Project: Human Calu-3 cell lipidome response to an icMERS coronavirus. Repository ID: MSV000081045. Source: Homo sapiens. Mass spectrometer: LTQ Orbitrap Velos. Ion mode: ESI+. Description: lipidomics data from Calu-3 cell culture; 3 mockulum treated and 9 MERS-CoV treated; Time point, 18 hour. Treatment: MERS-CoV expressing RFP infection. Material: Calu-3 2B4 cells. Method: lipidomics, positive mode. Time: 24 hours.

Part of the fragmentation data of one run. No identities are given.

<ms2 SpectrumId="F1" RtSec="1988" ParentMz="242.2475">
<mz>83.0979 88.1099 111.0885 128.1279 130.1053 136.1791 139.0620 169.2000 179.2140 182.1734 183.1381 184.0668 184.9064 186.2296 189.1017 196.1570 200.1979 201.0863 207.2644 210.0863 224.2427 225.1973</mz>
<y>6.1 12.4 8.5 10.9 7.3 4.7 14.7 4.6 9.1 29.2 12.7 14.4 19.0 7.0 4.9 15.6 27.2 7.8 5.2 9.8 100.0 77.1</y>
</ms2>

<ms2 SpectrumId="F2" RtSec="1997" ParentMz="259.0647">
<mz>126.0389 143.0742 147.1227 149.1880 156.8680 161.0935 173.9763 177.0872 182.0633 187.0746 199.1569 200.2222 201.0944 203.2064 205.2424 212.8146 217.0576 218.0732 231.2136 241.2539 242.1884 242.9557</mz>
<y>24.9 15.6 20.9 50.0 15.9 28.3 21.4 21.6 22.8 46.3 38.0 16.4 26.0 28.5 30.3 88.7 100.0 47.1 45.5 80.3 29.8 14.6</y>
</ms2>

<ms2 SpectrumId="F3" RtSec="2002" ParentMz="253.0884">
<mz>97.0284 109.0434 127.1248 137.0377 138.1678 139.1741 151.0264 165.1758 169.1404 175.0930 177.1519 193.0687 194.9944 196.1981 197.1906 208.0184 211.0078 217.2335 225.2256 235.1724 236.1748 238.2772</mz>
<y>2.9 3.3 3.0 4.9 12.0 4.8 3.0 3.3 3.2 4.0 5.7 30.1 64.4 22.3 6.4 3.6 78.7 10.9 6.1 100.0 9.5 4.5</y>
</ms2>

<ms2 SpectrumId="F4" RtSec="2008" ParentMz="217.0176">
<mz>97.0351 111.0492 115.0340 121.1237 129.0995 142.9708 147.0951 155.0032 155.9336 157.0228 157.9159 161.1071 171.1267 173.1167 176.0569 199.0706 200.0780</mz>
<y>1.1 10.4 7.8 3.4 4.1 2.9 6.7 64.3 1.0 100.0 8.7 9.3 2.8 48.2 25.5 82.6 16.3</y>
</ms2>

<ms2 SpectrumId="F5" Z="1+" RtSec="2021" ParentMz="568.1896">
<mz>355.1915 371.0798 445.3247 483.1609 484.0978 486.9194 503.2375 505.5283 507.4966 508.5369 509.8777 510.6123 518.3650 519.1742 531.5398 532.5954 533.4800 536.5049 549.4753 550.5375 551.4241 559.9946</mz>
<y>2.5 49.7 1.5 3.9 2.1 1.5 2.6 2.2 4.5 5.1 3.3 2.9 8.6 100.0 1.6 4.1 2.3 3.4 8.4 13.4 9.3 3.8</y>
</ms2>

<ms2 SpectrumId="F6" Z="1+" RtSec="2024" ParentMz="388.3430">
<mz>169.1936 177.0347 184.2250 195.0939 296.2924 303.0216 307.1331 316.3073 325.1022 327.9565 329.1484 330.1089 330.9791 332.3689 343.4167 346.1026 347.3605 353.4088 370.3936 371.3535 372.3530 379.8714</mz>
<y>3.7 3.6 2.5 2.5 4.1 8.6 2.5 4.3 2.9 2.7 4.4 3.8 2.5 3.5 3.0 6.0 4.2 2.7 23.5 100.0 2.6 3.1</y>
</ms2>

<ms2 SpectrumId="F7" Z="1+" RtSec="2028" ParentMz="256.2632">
<mz>95.1334 98.0144 102.0879 111.1018 116.0313 123.9318 137.1206 139.1669 140.1626 141.0052 156.1578 172.1714 196.0067 201.1861 202.2428 210.1881 214.1023 215.1793 221.2537 228.1472 238.1541 239.2468</mz>
<y>6.4 5.1 15.9 3.9 12.0 4.3 13.0 7.1 6.0 6.3 4.2 7.1 25.5 6.4 15.1 4.4 12.1 5.9 26.0 7.8 83.6 100.0</y>
</ms2>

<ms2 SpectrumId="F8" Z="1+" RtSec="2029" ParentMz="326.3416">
<mz>71.1001 84.0186 95.1000 136.1104 137.0302 140.1192 155.1762 174.9399 179.1458 228.2366 249.8284 250.9550 266.0558 267.1755 269.3293 283.1051 284.2520 285.0425 290.3420 294.2650 308.2956 309.2803</mz>
<y>5.3 5.0 5.5 5.0 6.4 10.1 8.0 9.8 5.8 15.7 5.7 48.0 25.5 28.4 7.0 7.1 21.5 6.9 33.5 8.3 100.0 43.4</y>
</ms2>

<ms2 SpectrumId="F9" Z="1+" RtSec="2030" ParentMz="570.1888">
<mz>297.2669 371.3014 372.8564 485.1799 485.9569 488.4767 492.8740 493.7323 494.5740 505.2664 510.4344 511.7927 512.4352 513.4472 521.1651 525.7158 526.9166 549.6618 551.6234 552.5911 553.5682 562.0692</mz>
<y>3.8 26.5 41.1 7.3 5.7 3.5 3.4 4.7 4.7 6.2 10.8 8.5 4.6 4.3 100.0 4.4 5.5 4.1 25.9 28.1 44.5 8.3</y>
</ms2>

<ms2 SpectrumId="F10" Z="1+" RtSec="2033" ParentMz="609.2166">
<mz>183.9137 291.2159 355.0907 393.6707 507.6931 521.6631 523.8024 525.2045 537.1462 549.2939 550.5871 551.4412 553.5001 563.5118 564.9415 573.4269 574.3337 577.5826 584.3378 590.5593 591.4645 592.4607</mz>
<y>12.2 15.0 57.2 15.1 15.0 16.5 22.4 15.0 14.7 29.9 34.2 50.6 14.6 13.6 22.8 44.9 15.0 17.2 13.2 33.5 100.0 95.9</y>
</ms2>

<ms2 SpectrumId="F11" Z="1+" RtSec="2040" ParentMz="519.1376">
<mz>281.0597 299.1375 311.2666 312.7659 393.2351 407.3513 415.2116 434.0040 435.0158 437.0570 447.3300 459.5102 461.3778 463.5087 473.8159 475.2463 483.6740 484.5690 500.6573 501.5597 503.1252 509.9713</mz>
<y>63.0 17.0 3.1 3.5 3.4 3.2 5.2 9.9 3.6 7.7 3.1 8.8 7.3 5.7 3.1 5.7 3.6 3.4 8.2 58.8 100.0 6.0</y>
</ms2>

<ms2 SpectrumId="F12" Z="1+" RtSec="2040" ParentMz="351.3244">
<mz>95.0854 97.1009 109.1011 111.1171 113.0598 123.1169 137.1326 141.0911 151.1117 151.1481 165.1277 165.1643 179.1436 179.1797 183.1383 197.1539 207.1746 221.1899 249.2202 315.3045 333.3151 351.3235</mz>
<y>59.6 36.5 66.0 32.8 31.4 82.6 100.0 32.9 20.4 37.5 25.0 31.0 30.2 37.1 97.3 20.4 21.1 27.5 22.1 19.8 59.5 68.1</y>
</ms2>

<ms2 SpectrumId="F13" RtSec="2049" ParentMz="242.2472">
<mz>74.0532 83.9787 97.9926 121.1492 129.1573 136.0334 145.0332 151.1021 153.1692 154.0402 163.1131 171.2234 182.0914 183.2169 184.0765 187.0789 200.1369 201.0905 207.1613 224.1874 225.1859 233.8217</mz>
<y>3.7 5.7 4.7 3.7 5.0 3.4 3.7 3.6 3.8 5.3 5.1 5.4 17.3 15.5 7.6 8.2 9.6 16.8 10.8 100.0 89.9 5.1</y>
</ms2>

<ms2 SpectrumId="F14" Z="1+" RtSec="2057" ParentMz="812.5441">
<mz>207.9862 341.3579 390.3679 454.3600 605.7000 606.6610 613.7054 618.1426 627.6130 628.8625 645.7486 694.9370 711.4731 714.6136 715.6808 725.5674 726.6685 727.4116 753.5552 754.6498 794.6702 795.6095</mz>
<y>26.4 1.5 1.4 1.3 14.7 3.4 1.9 1.6 100.0 1.5 1.5 1.4 1.5 8.3 4.1 10.4 3.4 2.7 4.6 1.8 5.0 4.6</y>
</ms2>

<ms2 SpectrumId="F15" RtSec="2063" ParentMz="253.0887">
<mz>58.9794 98.1045 127.0448 137.1036 138.1620 151.1685 155.2022 175.0203 177.0384 179.1481 183.1373 192.9924 195.0832 196.2504 207.2007 209.2617 210.0683 210.9686 217.2397 234.0751 235.1641 236.2150</mz>
<y>33.9 5.7 3.8 5.2 7.0 5.0 4.6 5.1 7.0 4.6 5.0 53.4 59.0 21.1 21.8 4.3 4.7 63.7 15.1 5.4 100.0 17.4</y>
</ms2>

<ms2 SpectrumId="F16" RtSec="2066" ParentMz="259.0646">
<mz>129.0926 136.1755 142.9658 147.1265 155.1045 157.0667 165.1136 172.9335 185.0045 189.1227 198.1935 199.1390 202.1073 203.1165 204.0969 215.1607 217.1201 223.1841 229.2533 241.2607 242.2906 243.0090</mz>
<y>31.4 14.9 20.6 67.8 16.6 23.7 22.6 32.7 66.0 15.6 22.6 35.7 39.2 55.1 27.8 29.5 65.6 14.4 26.0 76.7 100.0 22.0</y>
</ms2>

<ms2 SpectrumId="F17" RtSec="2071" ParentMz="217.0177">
<mz>58.9975 85.1026 111.1470 114.0842 114.9612 128.8937 142.1546 155.0861 157.0344 158.0138 173.0536 173.8724 175.1342 176.0375 180.0146 197.9918 199.1014 200.1377</mz>
<y>2.3 1.2 7.7 5.7 11.8 6.3 1.7 65.4 100.0 8.3 66.7 3.4 11.8 31.5 1.0 3.0 81.5 10.5</y>
</ms2>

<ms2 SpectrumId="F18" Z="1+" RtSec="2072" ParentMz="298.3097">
<mz>97.1127 125.1526 156.0869 179.1161 182.0462 194.1095 197.1637 211.1924 214.2371 231.9886 235.2260 238.2804 239.1661 240.2036 252.1429 253.2329 254.1614 256.2868 263.2857 280.2460 281.1773 298.3085</mz>
<y>1.7 1.6 2.3 2.5 1.6 2.1 1.6 2.4 1.2 2.5 1.3 3.3 7.5 3.4 2.7 4.5 1.5 7.6 14.1 30.9 27.0 100.0</y>
</ms2>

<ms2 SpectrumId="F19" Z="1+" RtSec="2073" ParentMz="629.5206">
<mz>350.8701 353.0441 363.2744 368.8824 374.8530 388.2816 431.3370 452.9752 453.9788 461.3348 475.3992 487.3979 500.4019 517.3976 542.8847 543.4613 555.4681 556.4690 557.4800 614.4995 629.5219</mz>
<y>0.6 0.6 1.7 0.7 0.7 0.6 17.5 3.6 1.1 2.7 7.6 2.1 0.8 34.3 0.7 7.8 0.9 0.7 0.8 2.1 100.0</y>
</ms2>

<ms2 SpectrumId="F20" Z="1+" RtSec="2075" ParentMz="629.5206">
<mz>364.3607 431.3269 432.4408 461.3411 462.4453 475.5088 476.4407 487.3763 488.4980 500.4525 517.4231 518.4426 543.4562 544.4681 557.4863 571.2648 573.5261 586.8972 599.6929 611.5902 612.4746 614.6798</mz>
<y>3.1 23.4 2.5 6.7 1.7 8.9 3.0 8.8 1.4 2.5 100.0 15.0 18.0 3.6 1.5 1.6 1.2 1.6 2.1 3.6 1.7 1.1</y>
</ms2>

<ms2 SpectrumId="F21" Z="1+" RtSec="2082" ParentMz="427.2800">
<mz>111.0408 128.9658 185.0890 202.9774 211.2069 269.1584 287.2398 297.2105 301.1932 309.3071 315.2320 328.3781 329.2425 339.2250 343.1413 353.1674 367.3196 369.2676 385.2534 408.4880 409.3778 410.3249</mz>
<y>5.9 18.7 10.3 9.2 16.3 100.0 38.4 4.7 7.5 5.7 36.6 6.2 15.8 8.8 7.1 5.6 20.3 14.7 8.0 5.8 70.1 26.5</y>
</ms2>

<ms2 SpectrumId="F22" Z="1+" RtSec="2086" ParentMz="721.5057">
<mz>184.1488 467.4244 532.1913 580.5762 601.1494 605.9537 606.6756 623.5500 636.2636 637.1490 644.7468 660.1810 661.4484 662.2079 663.5557 677.4987 686.5353 691.8207 703.1264 703.7723 704.6452 705.6079</mz>
<y>100.0 28.6 34.7 29.4 30.1 33.2 83.8 68.2 69.0 56.5 25.0 25.6 77.6 40.2 65.6 34.4 61.8 24.5 66.7 99.6 79.4 62.3</y>
</ms2>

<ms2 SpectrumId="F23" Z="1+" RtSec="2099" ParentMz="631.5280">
<mz>363.2730 364.2762 431.3373 432.3402 433.3422 454.9732 462.3393 475.3985 476.4026 477.4059 488.4006 489.4003 502.4120 517.3976 518.4008 519.4034 544.4649 545.4698 558.4803 559.4872 616.5048 631.5292</mz>
<y>0.7 1.2 2.1 7.9 4.8 2.4 0.9 2.4 8.4 3.8 0.9 0.7 0.7 1.7 13.7 14.2 3.1 3.5 1.3 0.7 1.0 100.0</y>
</ms2>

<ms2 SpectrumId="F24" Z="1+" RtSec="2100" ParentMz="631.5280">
<mz>364.3656 365.3828 431.3694 432.3698 433.3517 461.4006 462.4383 463.4480 475.4415 476.4704 477.4829 488.4366 489.4693 517.4727 518.4680 519.4377 520.5142 543.4999 544.5208 545.5068 558.6158 601.6492</mz>
<y>3.1 4.8 11.2 22.1 16.7 2.5 5.8 3.9 4.5 14.2 6.7 8.3 7.2 20.8 100.0 95.8 2.5 2.5 13.8 14.7 2.7 2.7</y>
</ms2>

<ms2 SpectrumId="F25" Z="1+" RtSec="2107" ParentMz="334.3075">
<mz>81.0075 130.8606 143.0912 204.1509 216.2099 221.2242 249.0991 250.1099 251.2452 262.8881 274.1305 275.0327 278.1966 289.2056 290.8511 292.0388 293.0345 302.2816 311.2688 316.2976 317.3247 325.2469</mz>
<y>8.1 5.2 4.3 11.2 4.5 9.8 6.5 8.7 5.8 4.3 6.0 10.8 4.0 7.0 4.1 10.0 5.0 4.5 3.9 100.0 22.9 6.8</y>
</ms2>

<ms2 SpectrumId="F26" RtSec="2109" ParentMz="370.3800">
<mz>95.0853 102.0911 106.0860 116.9679 118.9841 128.9534 159.0155 161.0311 192.8972 195.0362 237.0850 252.9559 268.9500 295.0036 310.3089 310.9967 329.0075 352.3581 353.0439</mz>
<y>1.3 1.6 1.9 9.6 1.3 2.8 2.7 1.3 2.1 100.0 1.0 1.1 6.6 1.0 1.1 9.8 8.2 11.9 3.9</y>
</ms2>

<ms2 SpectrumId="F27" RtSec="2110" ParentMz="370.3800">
<mz>123.9703 195.0061 268.7898 285.1520 288.7735 294.9420 296.3477 310.2315 311.0618 313.1691 314.3692 317.2356 323.3656 324.3574 327.3727 328.1253 329.0289 334.3139 338.1470 352.3223 353.2606 355.1659</mz>
<y>4.8 17.6 4.5 4.3 10.4 14.6 7.9 13.0 9.9 4.5 3.6 4.3 5.8 3.9 4.1 8.7 92.4 8.8 5.3 100.0 40.9 48.0</y>
</ms2>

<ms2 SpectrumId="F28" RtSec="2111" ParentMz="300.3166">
<mz>71.0937 82.1169 150.1316 170.1037 194.2358 196.0205 199.1734 200.2109 201.1844 215.2687 227.0838 230.1200 238.2650 238.9663 240.0927 254.1315 258.2690 258.9543 265.1274 272.0934 282.2660 283.2227</mz>
<y>8.4 6.9 8.2 12.4 13.4 10.3 9.5 25.6 17.1 6.9 8.9 11.2 8.9 8.0 36.2 13.3 42.5 7.5 16.2 24.3 71.1 100.0</y>
</ms2>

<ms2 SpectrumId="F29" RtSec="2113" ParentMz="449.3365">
<mz>156.0814 259.2356 267.2081 295.1845 309.1582 337.3123 364.0642 365.0797 377.2711 389.3834 390.8371 393.1901 404.4502 405.4486 407.3897 408.6953 413.2519 424.0762 431.4355 432.4364 433.2207 440.7874</mz>
<y>4.3 5.3 4.4 6.7 4.6 6.7 9.7 8.2 7.7 32.3 16.5 9.2 4.5 5.7 8.2 5.1 8.1 5.7 100.0 13.7 5.2 6.3</y>
</ms2>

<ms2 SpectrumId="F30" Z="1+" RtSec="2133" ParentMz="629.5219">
<mz>283.2635 284.2672 350.8714 363.2736 364.2827 388.2841 431.3372 444.3450 452.9752 453.9816 461.3354 475.3995 487.3994 500.4078 517.3978 543.4620 556.4674 557.4794 573.4611 614.5013 629.5226</mz>
<y>1.8 1.0 0.5 1.5 1.1 0.6 18.9 0.5 2.5 0.6 2.8 7.6 2.8 0.9 33.8 6.9 0.6 1.0 0.5 1.5 100.0</y>
</ms2>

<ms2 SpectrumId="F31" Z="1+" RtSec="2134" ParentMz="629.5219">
<mz>283.2728 284.2401 364.3118 431.3465 432.3405 461.3644 475.4187 476.5073 487.4265 488.5231 500.5480 516.2532 517.3948 518.4103 528.4972 543.5562 544.6726 557.5727 599.5898 611.4907 612.5778 614.5917</mz>
<y>1.1 1.4 4.8 23.7 2.2 5.7 6.6 2.6 8.2 1.2 2.4 1.6 100.0 10.5 1.4 14.2 2.0 1.2 1.6 1.3 2.3 1.7</y>
</ms2>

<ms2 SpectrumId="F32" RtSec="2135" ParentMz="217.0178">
<mz>89.0358 109.0622 111.0375 114.1099 115.0359 119.0951 123.1316 128.9873 147.1870 154.9800 156.0012 157.0184 157.9890 171.1024 173.0585 175.0777 176.0408 188.1799 189.2383 194.0796 199.1123 200.1363</mz>
<y>4.9 4.7 7.0 1.6 3.4 2.1 1.6 10.1 2.0 54.2 7.0 100.0 11.7 1.7 64.5 10.0 40.0 1.4 15.2 3.8 54.4 3.1</y>
</ms2>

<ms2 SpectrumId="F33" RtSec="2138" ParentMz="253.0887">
<mz>109.1266 123.0999 138.1541 151.1651 165.0407 169.0356 175.1042 177.0517 179.1179 192.9316 193.9495 194.9792 196.1219 207.1778 209.1247 210.9535 217.1746 218.2515 221.9458 225.1811 235.1327 236.2159</mz>
<y>2.1 3.9 2.3 6.3 5.3 8.9 4.7 4.3 3.0 29.7 3.9 42.0 15.1 5.2 2.9 37.3 12.8 2.6 2.9 5.9 100.0 4.8</y>
</ms2>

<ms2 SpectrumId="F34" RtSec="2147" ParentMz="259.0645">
<mz>107.0610 109.0868 133.0878 135.1790 137.1603 141.0358 149.1533 157.0017 163.8010 175.0856 177.1691 185.1307 189.1583 199.0831 202.0381 203.1337 215.0490 217.0565 218.0574 231.0733 241.2079 242.1674</mz>
<y>10.9 15.2 11.5 11.5 13.3 18.2 24.0 17.7 15.3 33.5 16.6 35.4 16.5 46.2 10.2 31.1 18.5 22.6 22.9 24.1 100.0 17.7</y>
</ms2>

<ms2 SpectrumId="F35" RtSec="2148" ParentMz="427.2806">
<mz>101.1108 111.0000 128.9358 185.0793 267.2279 268.2791 269.1442 287.2935 297.1831 313.3380 315.2320 329.3215 342.3858 344.9033 353.2611 367.0479 368.0784 369.1054 371.4044 391.2990 409.4430 410.3045</mz>
<y>5.6 7.8 19.0 15.3 13.4 5.9 79.1 14.4 7.7 6.7 32.1 7.7 9.0 8.0 9.3 21.6 7.1 10.9 19.0 10.0 100.0 26.6</y>
</ms2>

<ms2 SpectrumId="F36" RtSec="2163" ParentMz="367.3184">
<mz>95.1152 109.0891 123.1182 125.0996 137.0784 149.1221 163.0550 191.1674 207.0960 227.2370 265.2807 291.2515 307.2474 308.9868 311.3173 317.3396 321.1930 325.3657 331.3836 340.0483 349.3002 350.2487</mz>
<y>8.2 10.0 11.4 9.5 9.5 7.4 5.2 10.9 5.8 5.3 6.9 5.8 15.4 48.4 7.5 7.0 7.8 10.9 30.7 10.9 100.0 6.1</y>
</ms2>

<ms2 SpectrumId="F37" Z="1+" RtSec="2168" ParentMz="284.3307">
<mz>85.1054 111.0920 112.1087 122.9434 124.0726 137.0803 150.1093 157.1879 166.1866 185.1867 197.1842 200.2166 214.1427 223.1018 225.1439 228.1886 239.1111 247.2888 249.2395 266.2673 267.3066 284.3286</mz>
<y>3.5 2.8 2.3 3.8 2.4 2.5 3.2 2.5 3.0 5.2 3.1 3.6 3.4 2.9 3.6 4.3 2.3 7.4 58.2 22.1 100.0 93.1</y>
</ms2>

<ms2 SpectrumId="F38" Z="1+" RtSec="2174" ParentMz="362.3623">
<mz>125.0131 150.9697 160.9707 181.9816 187.1111 205.1934 209.0962 262.2569 273.2755 277.9872 281.0432 285.1465 301.1364 302.1331 303.2427 307.0885 319.1768 321.0274 327.1866 344.3736 345.3462 346.3490</mz>
<y>6.8 8.0 5.6 6.8 6.2 6.4 7.3 6.5 5.9 12.9 16.0 8.0 9.0 9.8 21.9 11.4 6.1 6.6 13.3 76.7 100.0 6.6</y>
</ms2>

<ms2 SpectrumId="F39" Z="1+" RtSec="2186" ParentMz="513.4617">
<mz>293.9898 328.4030 329.3541 374.2443 381.2474 387.3221 402.2833 428.1090 429.1874 430.5031 439.4429 453.4597 455.1004 456.1912 458.3487 467.9636 469.3071 470.1222 477.7342 495.3189 496.4494 504.5099</mz>
<y>6.4 7.4 13.3 6.6 7.5 10.5 12.0 14.3 18.6 7.5 12.9 22.5 69.2 9.9 49.0 11.1 6.5 7.0 17.4 100.0 31.7 14.4</y>
</ms2>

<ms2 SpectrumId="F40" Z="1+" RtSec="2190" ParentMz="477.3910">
<mz>109.1122 261.2160 336.8077 349.1932 365.3115 375.3878 378.2081 389.3511 392.1096 393.1550 417.4130 419.4391 420.4180 421.4985 431.7020 433.4284 445.3027 448.4186 459.4291 460.3406 461.3829 468.9130</mz>
<y>6.9 4.6 4.3 5.6 4.5 4.3 4.2 4.8 7.0 7.7 13.5 9.0 4.0 5.0 6.2 9.1 6.6 4.0 100.0 45.9 6.1 4.1</y>
</ms2>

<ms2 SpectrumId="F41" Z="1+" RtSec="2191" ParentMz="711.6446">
<mz>453.5150 518.1848 544.3096 565.5431 571.8270 591.4316 593.6234 613.7606 614.7143 626.5607 629.5538 649.3047 651.4396 652.5143 653.5703 667.4897 668.7786 669.7338 675.7781 693.5591 694.5525 695.5945</mz>
<y>19.3 19.6 21.7 21.9 17.8 40.0 23.1 58.2 31.3 41.6 32.3 26.1 55.1 70.3 67.2 18.0 20.7 24.3 30.7 100.0 91.2 26.7</y>
</ms2>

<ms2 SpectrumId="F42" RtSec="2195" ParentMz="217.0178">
<mz>83.0519 111.0198 114.1021 115.1036 123.0258 125.0610 129.0238 147.1106 155.0578 156.0618 157.0293 158.0260 159.1489 161.1786 170.9467 173.0505 175.0538 176.0497 189.1310 199.0475 200.0162</mz>
<y>2.6 10.2 3.6 10.5 3.9 3.2 1.8 1.2 52.9 2.5 100.0 1.9 2.3 2.5 3.1 54.5 10.2 25.5 5.2 41.3 5.4</y>
</ms2>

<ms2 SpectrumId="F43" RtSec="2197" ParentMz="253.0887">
<mz>59.0828 85.0955 98.9422 123.0801 137.0039 138.1580 151.1539 169.0468 177.0987 178.1635 179.1761 193.0252 195.0620 196.1009 207.2664 211.0228 211.9034 217.1181 218.1833 225.2000 235.1449 236.1963</mz>
<y>25.1 3.1 2.9 2.7 5.5 13.4 5.3 11.1 8.0 9.1 4.9 38.1 43.8 19.7 17.4 72.9 4.0 15.7 3.7 4.9 100.0 11.9</y>
</ms2>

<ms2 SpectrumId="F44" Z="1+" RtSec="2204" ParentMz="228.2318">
<mz>71.0920 88.0514 100.0072 102.1317 111.9881 113.1538 116.0123 126.1388 128.1111 151.0233 153.1411 168.0973 170.1384 170.9527 182.1888 184.0317 186.1749 186.9427 192.1820 199.2548 210.1151 211.1709</mz>
<y>4.0 16.6 6.2 3.4 7.0 12.0 3.7 4.1 47.3 8.0 5.6 35.6 22.5 3.5 16.5 13.5 41.0 3.6 19.2 4.2 73.4 100.0</y>
</ms2>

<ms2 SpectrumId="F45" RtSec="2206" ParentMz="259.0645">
<mz>71.0061 118.9291 121.1352 133.1043 135.0899 137.0059 156.8706 163.1680 171.1329 175.0941 185.1339 198.9333 200.0506 201.0085 203.1656 206.2145 215.1192 217.1276 231.0829 235.2691 241.2470 242.0962</mz>
<y>7.0 6.5 13.1 9.9 14.3 18.2 26.5 17.6 7.4 24.5 25.9 29.1 9.5 17.1 19.8 22.6 12.4 48.8 11.8 6.5 100.0 52.5</y>
</ms2>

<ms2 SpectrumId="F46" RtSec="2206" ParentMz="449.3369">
<mz>95.0846 97.1015 123.1172 128.9542 188.8820 195.8652 208.9026 289.0960 310.9031 343.4108 431.3949 440.2343</mz>
<y>65.3 65.6 100.0 73.0 46.0 45.6 49.6 49.3 48.9 52.4 55.2 51.6</y>
</ms2>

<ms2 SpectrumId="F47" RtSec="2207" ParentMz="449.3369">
<mz>171.0699 193.1227 307.1465 309.3380 323.2906 337.2444 364.2643 365.1840 389.3486 390.3491 391.3165 392.1363 393.3109 406.3212 407.3495 408.1719 412.6684 413.5050 430.4913 431.4125 432.3978 433.2429</mz>
<y>4.0 4.3 4.9 5.8 5.4 4.6 5.2 10.7 35.5 7.4 16.9 4.8 11.0 5.9 3.5 3.5 6.3 7.8 7.2 100.0 15.4 9.9</y>
</ms2>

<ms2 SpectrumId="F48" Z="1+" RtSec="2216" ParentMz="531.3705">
<mz>153.0763 293.2861 295.2017 311.2552 379.3897 391.4186 399.4022 405.4908 431.8049 443.4768 446.9653 457.3163 459.4329 471.3947 473.4570 486.9873 487.7330 495.4707 496.4784 513.4388 514.5845 522.9955</mz>
<y>5.3 6.3 5.3 6.8 11.3 8.8 8.4 8.4 8.6 10.0 9.6 8.2 6.6 33.7 8.7 15.6 6.4 6.3 8.4 100.0 10.7 9.0</y>
</ms2>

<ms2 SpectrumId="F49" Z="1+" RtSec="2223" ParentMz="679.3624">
<mz>184.1116 295.3217 362.6644 459.4865 491.4424 548.4383 549.3721 567.6137 574.3816 594.0468 597.7237 605.1680 617.6918 618.7153 619.6250 620.8669 621.6199 623.3967 630.8266 660.6869 661.5281 662.4619</mz>
<y>32.4 13.8 9.7 11.0 12.7 12.7 18.4 14.0 17.6 39.4 12.4 9.5 12.3 24.1 43.2 11.6 22.8 32.0 11.1 18.4 100.0 88.8</y>
</ms2>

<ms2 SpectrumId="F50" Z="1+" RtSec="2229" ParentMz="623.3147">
<mz>147.1171 148.1205 189.1643 190.1676 223.0522 239.0472 244.9979 246.0013 279.1147 295.1100 296.1134 321.0296 322.0333 377.0922 378.0953 433.1548 434.1579 435.1602 510.1902 566.2520 623.3177</mz>
<y>6.1 3.0 2.5 1.7 1.7 1.8 6.0 1.5 1.6 2.9 2.8 2.6 1.6 5.5 5.3 35.1 53.0 11.8 2.0 2.6 100.0</y>
</ms2>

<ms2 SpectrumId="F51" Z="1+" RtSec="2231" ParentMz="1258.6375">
<mz>526.7560 621.3261 636.0986 637.4673 897.8350 954.6772 959.5910 982.6538 994.2408 1083.0035 1112.3081 1173.6561 1186.3574 1188.1033 1201.5380 1214.9333 1216.0951 1228.1857 1241.0161 1242.0781 1244.6704 1249.4429</mz>
<y>13.6 15.4 15.0 16.9 13.3 18.7 12.1 12.2 27.9 47.6 25.3 100.0 26.4 14.0 20.4 16.7 23.7 29.6 50.7 52.4 18.6 17.9</y>
</ms2>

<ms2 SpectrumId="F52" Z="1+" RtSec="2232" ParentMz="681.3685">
<mz>303.2686 377.6859 400.0038 437.2029 539.5107 549.4061 561.4010 583.5922 597.1628 601.5145 621.3565 622.4996 623.4820 625.4937 629.1602 639.3917 650.2742 662.7369 663.5915 664.6545 672.2164 673.2334</mz>
<y>2.6 2.4 2.5 2.7 2.1 3.2 2.6 2.6 4.4 2.2 100.0 37.0 3.8 4.1 2.1 2.0 2.4 7.8 14.7 7.8 2.8 4.2</y>
</ms2>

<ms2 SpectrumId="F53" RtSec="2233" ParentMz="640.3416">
<mz>168.1472 341.3568 395.3731 433.2986 434.1976 535.2230 555.4492 580.5553 581.4184 582.6003 583.3898 584.3472 610.4780 621.6414 622.6696 623.3829 624.0554</mz>
<y>1.2 1.5 1.2 1.9 2.3 1.3 3.2 1.8 1.4 3.5 3.0 13.6 1.2 2.6 19.3 100.0 1.9</y>
</ms2>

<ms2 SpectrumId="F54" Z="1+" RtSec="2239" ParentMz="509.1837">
<mz>223.0931 224.0923 241.0937 279.1644 280.1532 297.1985 397.1436 398.1520 453.2433 454.1298</mz>
<y>16.6 2.0 1.8 10.8 1.7 2.1 5.7 1.2 100.0 23.9</y>
</ms2>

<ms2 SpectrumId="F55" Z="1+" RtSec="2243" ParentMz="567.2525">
<mz>215.0519 216.0882 217.1713 241.2616 242.1402 243.1203 271.2008 272.1660 273.1654 279.0430 280.1034 281.0546 335.1434 336.1638 337.1671 378.1331 453.1644 454.1394 455.2132 509.2194 510.2523 511.2080</mz>
<y>1.4 1.8 1.1 1.4 1.7 1.9 2.6 3.4 3.5 2.0 2.5 2.2 3.8 6.8 6.7 1.2 1.1 3.3 4.2 4.0 28.7 100.0</y>
</ms2>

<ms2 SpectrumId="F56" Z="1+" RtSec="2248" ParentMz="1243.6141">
<mz>434.2651 453.1162 454.3207 503.4422 509.2886 510.2386 511.1964 565.2436 566.4009 567.5184 621.4027 622.3707 623.3581 797.3741 881.5262 887.5986 1105.4574 1158.6078 1184.0172 1199.3315 1225.9473 1234.6455</mz>
<y>1.4 2.7 1.0 1.1 2.9 1.1 1.3 1.4 1.0 2.6 55.9 100.0 57.7 1.6 1.4 1.4 1.1 1.1 1.1 1.3 1.2 1.3</y>
</ms2>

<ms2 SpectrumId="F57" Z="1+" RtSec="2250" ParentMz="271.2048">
<mz>121.0025 145.1579 149.1507 159.0622 173.0711 187.1531 197.1488 201.1995 213.1937 215.1130 215.8474 235.2771 243.2726 253.1838</mz>
<y>7.9 1.0 1.0 43.4 3.3 2.7 2.0 1.2 3.3 100.0 2.5 1.1 3.0 5.1</y>
</ms2>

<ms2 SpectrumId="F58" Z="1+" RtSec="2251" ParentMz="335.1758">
<mz>159.0984 193.0267 197.1401 205.0517 213.2195 215.1372 223.0183 231.1568 243.1604 249.1613 253.2015 255.2679 269.2401 271.2050 277.1418 279.1225 281.1984 283.1685 295.2994 305.2384 317.2813</mz>
<y>1.4 2.0 1.2 4.0 5.5 5.8 22.6 1.4 38.5 1.6 3.1 2.6 1.3 26.9 10.8 100.0 8.0 3.4 3.1 2.2 5.3</y>
</ms2>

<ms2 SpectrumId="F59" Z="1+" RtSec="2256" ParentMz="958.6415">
<mz>148.8610 193.0400 202.8186 215.1429 223.0518 271.2065 279.1149 284.9333 297.1189 335.1760 338.3421 433.1534 453.1232 482.3741 497.8095 509.1849 532.0435 565.2469 621.3100 675.4508</mz>
<y>2.4 3.2 2.3 8.1 17.5 15.6 25.7 2.4 3.7 18.8 5.5 6.7 29.9 2.2 2.6 100.0 2.4 21.6 94.9 2.8</y>
</ms2>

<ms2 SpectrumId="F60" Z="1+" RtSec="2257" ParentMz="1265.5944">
<mz>139.1313 173.9599 223.8225 277.3026 283.7089 321.1076 457.3631 573.9902 643.2924 644.2970 645.3003 899.8711 979.0931 1042.5334</mz>
<y>2.6 3.1 2.9 3.4 3.1 2.8 3.2 3.0 62.0 100.0 50.8 3.4 2.9 3.1</y>
</ms2>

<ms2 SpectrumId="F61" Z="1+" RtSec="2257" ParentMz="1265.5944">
<mz>643.4180 644.3807 645.3729</mz>
<y>62.4 100.0 63.6</y>
</ms2>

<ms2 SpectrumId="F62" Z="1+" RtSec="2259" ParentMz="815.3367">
<mz>116.9681 142.0602 184.0734 185.0768 195.0361 213.0823 227.0683 273.9692 378.8372 414.4614 505.2368 707.0690 717.4694 720.7956</mz>
<y>28.1 5.6 100.0 8.5 86.3 5.8 4.7 5.9 5.0 5.9 8.2 7.5 6.6 5.9</y>
</ms2>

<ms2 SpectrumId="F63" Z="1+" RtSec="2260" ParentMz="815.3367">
<mz>184.0307 194.9464 431.4697 505.4031 629.5771 630.6763 635.4167 643.4902 717.5717 730.1573 754.8923 755.6572 756.9466 776.0439 779.7249 796.7334 797.7010 798.5239</mz>
<y>11.0 100.0 3.4 2.7 3.6 14.4 1.0 4.2 2.8 2.9 2.4 2.3 1.5 1.7 3.0 2.1 10.0 1.9</y>
</ms2>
